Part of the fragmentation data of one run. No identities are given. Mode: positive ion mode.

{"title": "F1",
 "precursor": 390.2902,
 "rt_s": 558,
 "masses": [105.065, 150.170, 162.106, 179.103, 179.125, 191.112, 193.128, 194.131, 198.128, 227.137, 251.157, 299.193, 300.203, 348.705, 350.276, 350.365, 353.277, 353.303, 356.655, 359.277, 359.344, 359.378, 359.775, 360.276, 360.791, 368.281, 368.782, 369.286, 371.243, 375.284, 379.792, 387.260, 387.756, 388.391, 388.418, 390.296],
 "heights": [67, 63, 79, 68, 70, 82, 89, 88, 73, 79, 71, 70, 83, 76, 125, 76, 64, 82, 68, 176, 79, 68, 217, 235, 64, 100, 217, 82, 79, 65, 86, 92, 80, 97, 85, 999]}

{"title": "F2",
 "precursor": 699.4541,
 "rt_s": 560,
 "masses": [116.087, 144.047, 157.095, 158.964, 188.114, 189.016, 226.951, 232.102, 236.150, 252.016, 265.020, 301.200, 329.238, 335.142, 359.254, 373.204, 376.234, 382.772, 386.124, 387.085, 398.264, 403.069, 413.327, 429.168, 430.921, 480.275, 494.582, 553.407, 632.424, 649.465, 655.412, 678.420, 678.471, 696.457, 697.459, 699.463],
 "heights": [88, 127, 103, 97, 97, 120, 232, 95, 95, 114, 82, 86, 110, 86, 84, 97, 82, 101, 90, 86, 86, 97, 90, 82, 193, 110, 92, 86, 86, 103, 97, 84, 84, 88, 95, 999]}

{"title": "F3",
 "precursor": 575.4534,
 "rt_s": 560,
 "masses": [105.073, 163.114, 166.169, 211.098, 227.153, 241.186, 243.153, 268.959, 295.172, 301.213, 367.285, 385.241, 385.370, 389.216, 398.713, 405.258, 406.344, 406.798, 409.242, 409.323, 410.233, 413.242, 413.728, 423.137, 438.238, 438.746, 485.465, 504.476, 542.346, 547.280, 553.345, 561.447, 572.503, 573.361, 573.392, 573.433],
 "heights": [396, 482, 396, 448, 491, 353, 370, 413, 379, 500, 370, 344, 405, 396, 448, 422, 370, 388, 379, 388, 379, 413, 448, 362, 431, 379, 362, 465, 405, 405, 465, 353, 344, 422, 999, 715]}

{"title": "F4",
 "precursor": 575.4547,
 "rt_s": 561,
 "masses": [107.084, 158.967, 162.074, 167.068, 184.068, 219.058, 223.169, 241.823, 250.067, 254.715, 284.308, 284.879, 285.255, 304.096, 309.086, 316.239, 316.270, 355.154, 372.361, 406.814, 407.307, 414.732, 421.280, 422.838, 432.217, 437.346, 479.329, 485.467, 487.389, 508.112, 540.365, 560.429, 561.424, 572.463, 573.332, 573.404],
 "heights": [570, 651, 651, 686, 546, 628, 651, 825, 570, 779, 534, 546, 570, 558, 570, 790, 534, 744, 756, 604, 570, 546, 558, 639, 534, 604, 534, 651, 546, 558, 616, 616, 999, 953, 744, 941]}

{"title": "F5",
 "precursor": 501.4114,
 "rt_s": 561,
 "masses": [95.084, 105.080, 145.964, 158.960, 175.075, 193.048, 199.054, 203.136, 226.954, 229.077, 233.022, 233.143, 235.135, 238.246, 255.065, 290.089, 320.236, 325.209, 336.210, 359.794, 360.285, 360.773, 362.912, 367.335, 368.797, 370.788, 385.776, 397.355, 398.415, 419.293, 431.175, 437.192, 481.838, 483.346, 499.377, 501.418],
 "heights": [49, 70, 59, 53, 54, 59, 59, 70, 244, 47, 63, 59, 46, 65, 62, 51, 56, 61, 76, 56, 58, 53, 57, 59, 92, 46, 73, 140, 52, 52, 67, 63, 61, 56, 59, 999]}

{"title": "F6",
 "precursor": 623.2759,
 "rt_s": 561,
 "masses": [121.017, 211.162, 224.124, 225.174, 236.137, 264.127, 264.175, 271.134, 292.188, 317.208, 325.231, 336.253, 340.353, 341.205, 348.241, 368.282, 377.131, 407.219, 450.265, 455.381, 477.226, 478.232, 505.263, 535.228, 536.236, 545.254, 549.245, 550.256, 551.260, 552.261, 577.272, 579.457, 620.569, 621.421, 621.484, 623.285],
 "heights": [93, 94, 87, 82, 96, 80, 93, 79, 80, 93, 91, 93, 82, 91, 91, 86, 93, 84, 128, 101, 122, 140, 138, 89, 89, 114, 100, 506, 149, 128, 80, 84, 82, 121, 80, 999]}

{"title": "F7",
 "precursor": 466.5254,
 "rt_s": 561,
 "masses": [105.071, 124.999, 135.054, 169.081, 180.072, 202.050, 215.187, 238.056, 239.089, 242.279, 263.251, 264.253, 268.306, 293.303, 313.264, 338.208, 338.393, 338.768, 345.239, 350.235, 357.239, 359.285, 363.375, 382.324, 390.292, 394.085, 397.352, 398.360, 419.301, 430.386, 434.886, 450.366, 463.376, 464.362, 464.441, 466.531],
 "heights": [86, 134, 120, 136, 104, 99, 106, 111, 88, 104, 104, 90, 97, 86, 99, 106, 148, 109, 90, 90, 141, 116, 109, 109, 116, 99, 157, 192, 111, 95, 102, 97, 185, 95, 92, 999]}

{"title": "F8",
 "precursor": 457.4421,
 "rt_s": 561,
 "masses": [103.057, 120.993, 144.977, 150.078, 151.124, 177.011, 195.028, 203.891, 203.976, 212.230, 247.201, 296.203, 317.205, 321.858, 325.245, 370.140, 387.189, 387.375, 390.297, 397.335, 398.355, 428.373, 441.364, 455.343, 455.434],
 "heights": [999, 733, 766, 633, 666, 816, 649, 699, 600, 583, 683, 716, 583, 699, 716, 633, 633, 683, 583, 716, 666, 816, 783, 583, 749]}

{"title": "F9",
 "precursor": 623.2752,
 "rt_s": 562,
 "masses": [112.996, 119.087, 153.006, 226.964, 234.123, 259.130, 277.215, 289.144, 290.106, 317.137, 328.664, 334.779, 345.746, 350.276, 452.222, 462.309, 463.210, 464.220, 477.236, 478.235, 479.237, 491.400, 495.929, 521.232, 545.280, 550.259, 551.258, 552.338, 556.858, 595.248, 596.028, 596.258, 606.534, 620.288, 620.462, 621.420],
 "heights": [109, 109, 116, 122, 116, 120, 109, 107, 113, 126, 109, 111, 107, 109, 167, 111, 148, 109, 111, 137, 109, 173, 137, 145, 135, 999, 524, 156, 126, 154, 116, 193, 109, 173, 154, 306]}

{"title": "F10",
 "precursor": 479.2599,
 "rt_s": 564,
 "masses": [144.106, 165.093, 223.130, 226.149, 298.165, 327.229, 336.278, 336.760, 341.260, 342.309, 343.101, 353.292, 359.782, 361.237, 368.285, 368.776, 404.808, 409.286, 409.801, 414.862, 433.325, 455.245, 463.015, 464.177, 465.520, 470.018, 471.184, 475.189, 476.426, 477.317, 477.509, 479.267],
 "heights": [32, 39, 33, 34, 41, 76, 34, 36, 42, 39, 34, 32, 33, 43, 35, 37, 47, 36, 39, 32, 53, 31, 39, 35, 37, 33, 46, 33, 37, 73, 43, 999]}

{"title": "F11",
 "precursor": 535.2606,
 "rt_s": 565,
 "masses": [159.090, 161.132, 224.130, 237.086, 279.119, 314.734, 359.275, 359.778, 360.791, 368.286, 369.194, 371.101, 420.243, 435.252, 436.261, 447.210, 447.260, 457.830, 461.064, 461.231, 462.289, 465.343, 471.261, 489.262, 489.812, 506.227, 507.279, 508.273, 515.315, 515.424, 515.922, 532.859, 533.250, 533.324, 533.397, 533.443],
 "heights": [194, 205, 175, 197, 213, 201, 247, 186, 239, 197, 205, 209, 182, 403, 239, 657, 380, 205, 213, 315, 224, 194, 190, 186, 228, 296, 938, 213, 205, 513, 217, 186, 999, 255, 330, 361]}

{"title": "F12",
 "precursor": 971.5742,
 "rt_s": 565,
 "masses": [226.950, 276.111, 287.170, 343.093, 346.090, 347.091, 351.267, 363.091, 432.162, 525.180, 533.217, 534.246, 550.170, 659.283, 659.359, 660.352, 661.298, 661.357, 689.380, 731.294, 731.379, 745.393, 746.400, 759.413, 787.425, 789.441, 801.430, 841.489, 842.499, 843.490, 875.494, 883.501, 884.498, 905.851, 953.581, 954.572],
 "heights": [296, 302, 302, 302, 296, 315, 296, 438, 352, 296, 358, 302, 302, 382, 999, 395, 308, 308, 302, 358, 388, 419, 395, 666, 641, 308, 308, 463, 629, 426, 395, 938, 758, 315, 438, 771]}

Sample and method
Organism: Cyanobacteria
Mass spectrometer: maXis
Preparation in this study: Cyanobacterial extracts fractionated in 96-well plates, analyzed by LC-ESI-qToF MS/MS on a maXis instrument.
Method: LC-ESI-qToF MS/MS, maXis
Study: Cyanobacteria
Accession: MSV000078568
